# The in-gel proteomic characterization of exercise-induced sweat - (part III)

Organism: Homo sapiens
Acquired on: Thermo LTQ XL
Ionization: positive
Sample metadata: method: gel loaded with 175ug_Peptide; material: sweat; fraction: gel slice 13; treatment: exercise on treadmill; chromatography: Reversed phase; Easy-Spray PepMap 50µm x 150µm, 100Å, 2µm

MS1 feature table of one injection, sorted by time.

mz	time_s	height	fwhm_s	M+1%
556.888	851	5.9e3	17	-
791.781	851	5.8e3	65	-
854.811	851	4.5e3	21	-
525.847	853	5.4e3	20	-
571.882	853	5.3e3	43	-
590.852	853	5.3e3	38	-
517.844	853	5.0e3	9	-
793.818	853	3.5e3	21	-
628.786	855	1.3e4	157	-
582.801	855	8.4e3	104	-
696.786	855	7.3e3	118	-
718.836	855	5.1e3	42	-
897.734	856	8.1e3	108	-
592.818	856	7.1e3	60	-
859.805	856	6.4e3	34	-
682.898	856	4.2e3	11	-
1092.739	858	7.2e3	29	-
816.845	858	4.7e3	20	-
627.822	858	3.8e3	6	-
859.780	859	5.4e3	40	-
655.805	859	4.7e3	19	-
761.759	862	8.4e3	296	-
822.720	862	6.5e3	56	-
712.760	862	5.6e3	9	-
906.753	864	5.3e3	37	-
946.802	864	4.5e3	39	-
442.847	864	3.7e3	30	-
902.731	866	5.6e3	37	-
833.765	866	5.0e3	22	-
849.738	866	4.8e3	16	-
750.785	866	4.7e3	18	-
669.788	866	4.6e3	15	-
714.784	866	3.4e3	21	-
693.806	869	6.0e3	33	-
446.826	869	5.4e3	61	-
734.845	869	5.3e3	57	-
436.871	869	4.7e3	35	-
578.883	869	4.3e3	26	-
515.831	869	4.1e3	18	-
846.751	869	3.9e3	33	-
574.844	869	3.8e3	22	-
680.871	869	3.6e3	13	-
671.822	869	3.4e3	24	-
823.763	871	7.1e3	107	-
852.772	871	4.8e3	16	-
705.799	871	4.8e3	29	-
360.915	871	4.7e3	31	-
707.856	871	3.7e3	13	-
1030.694	871	3.5e3	10	-
765.738	871	3.1e3	31	-
827.808	874	5.0e3	11	-
586.876	874	4.5e3	38	-
500.824	874	4.0e3	18	-
556.888	874	4.0e3	18	-
1140.679	874	3.3e3	22	-
959.739	877	4.2e3	18	-
525.847	877	3.9e3	34	-
553.855	877	3.3e3	17	-
706.841	879	6.2e3	50	-
755.744	879	4.4e3	33	-
578.821	879	4.4e3	21	-
712.760	879	3.7e3	21	-
506.836	879	3.5e3	11	-
722.777	879	3.2e3	33	-
588.838	881	9.8e3	12	-
442.908	881	6.1e3	37	-
1228.712	881	5.9e3	24	-
723.805	881	3.6e3	35	-
781.763	882	3.9e3	7	-
515.892	884	6.5e3	26	-
571.881	886	5.1e3	22	-
857.739	886	4.1e3	40	-
838.801	886	3.7e3	34	-
907.688	891	7.8e3	25	-
1028.697	891	4.8e3	30	-
1092.737	891	3.7e3	14	-
787.785	891	2.9e3	30	-
630.783	899	4.7e3	28	-
510.821	899	3.1e3	26	-
801.782	900	6.2e3	51	-
832.760	900	5.4e3	26	67
441.923	900	4.4e3	34	-
470.886	904	4.5e3	44	-
631.799	904	3.9e3	22	-
763.797	906	5.2e3	26	-
1521.756	906	4.5e3	23	-
603.827	906	2.5e3	11	-
874.742	908	3.3e3	37	-
400.861	909	4.5e3	50	-
590.853	909	4.1e3	16	-
570.827	913	8.4e3	8	-
813.704	916	3.0e3	10	-
819.715	918	5.3e3	10	-
555.916	918	3.8e3	13	-
594.925	918	3.6e3	25	-
578.882	918	3.4e3	36	-
718.837	918	3.0e3	16	-
525.848	918	2.5e3	14	-
421.003	919	4.8e3	76	-
561.815	919	4.8e3	14	-
400.985	919	4.7e3	24	-
713.875	919	4.4e3	14	-
568.871	919	4.2e3	48	-
560.812	921	4.2e3	30	-
890.780	922	5.2e3	19	-
707.857	922	4.3e3	15	-
470.874	923	6.0e3	149	-
571.882	923	4.2e3	40	-
376.887	923	2.8e3	27	-
586.876	925	4.9e3	55	-
859.804	925	4.4e3	23	-
927.755	925	4.2e3	9	-
838.778	925	3.0e3	26	-
630.783	927	3.4e3	19	-
830.731	927	3.0e3	14	-
550.770	931	5.4e3	32	-
484.853	931	4.8e3	42	-
442.908	931	4.8e3	53	-
614.810	931	4.1e3	15	-
984.769	931	3.8e3	28	-
1166.667	931	3.6e3	19	-
570.828	932	6.4e3	28	-
624.848	932	3.4e3	12	-
642.831	932	3.0e3	14	-
634.804	934	6.2e3	20	-
661.822	936	4.6e3	19	-
360.029	937	6.0e3	59	-
775.808	939	5.4e3	54	-
352.898	939	5.2e3	43	-
1521.815	942	4.7e3	10	-
416.901	942	3.4e3	13	-
902.735	942	3.4e3	16	-
1163.670	942	3.2e3	15	-
823.765	944	5.4e3	12	-
968.799	945	6.5e3	24	-
897.735	947	3.6e3	7	-
791.782	947	3.0e3	16	-
647.801	949	2.8e3	10	-
630.784	949	3.9e3	12	-
833.767	949	3.0e3	13	-
418.996	954	8.0e3	51	-
441.924	955	3.8e3	22	-
722.850	955	3.0e3	16	-
412.910	957	3.9e3	18	-
556.889	963	3.3e3	42	-
503.108	969	3.6e3	27	-
442.847	969	3.1e3	13	-
700.826	972	2.3e3	12	-
891.717	973	3.4e3	11	-
577.899	977	3.9e3	27	-
494.849	977	3.1e3	24	-
421.004	978	4.4e3	53	-
1753.488	979	3.4e3	9	-
535.849	981	3.7e3	41	-
598.869	982	2.9e3	8	-
702.864	985	3.0e3	13	-
682.894	987	3.5e3	33	-
510.822	989	3.3e3	24	-
371.102	989	2.7e3	17	-
503.108	1000	4.2e3	11	-
1979.032	1009	5.3e3	14	-
598.870	1014	4.3e3	15	-
712.819	1016	8.0e3	13	-
509.875	1019	5.4e3	26	-
708.841	1021	5.3e3	23	-
498.828	1022	5.8e3	25	-
566.829	1022	4.1e3	11	-
470.874	1025	8.1e3	182	-
618.831	1026	6.0e3	63	-
428.919	1026	4.7e3	18	-
751.444	1027	7.4e3	71	-
360.029	1027	5.9e3	58	-
357.067	1027	4.1e3	25	-
1521.961	1034	6.3e3	20	-
570.827	1038	6.2e3	79	-
636.442	1043	1.3e4	79	-
658.424	1051	7.5e3	75	-
729.462	1058	6.7e3	157	-
615.464	1067	5.7e3	97	-
626.201	1067	5.2e3	128	-
478.283	1076	6.9e3	121	-
421.004	1076	5.3e3	135	-
581.277	1084	1.4e4	142	-
677.264	1084	1.1e4	120	-
640.195	1084	9.1e3	105	-
602.235	1084	8.5e3	123	-
590.224	1084	7.3e3	159	-
525.259	1084	4.7e3	44	-
567.254	1084	3.9e3	113	-
611.236	1093	6.4e3	96	-
757.166	1102	8.2e3	114	-
367.209	1102	7.9e3	114	-
701.371	1102	7.3e3	120	-
825.227	1102	6.9e3	144	-
531.199	1102	5.8e3	78	-
791.257	1102	4.7e3	52	-
382.118	1102	3.9e3	38	-
580.253	1104	1.3e4	146	-
705.226	1104	1.1e4	137	-
516.314	1104	1.0e4	157	-
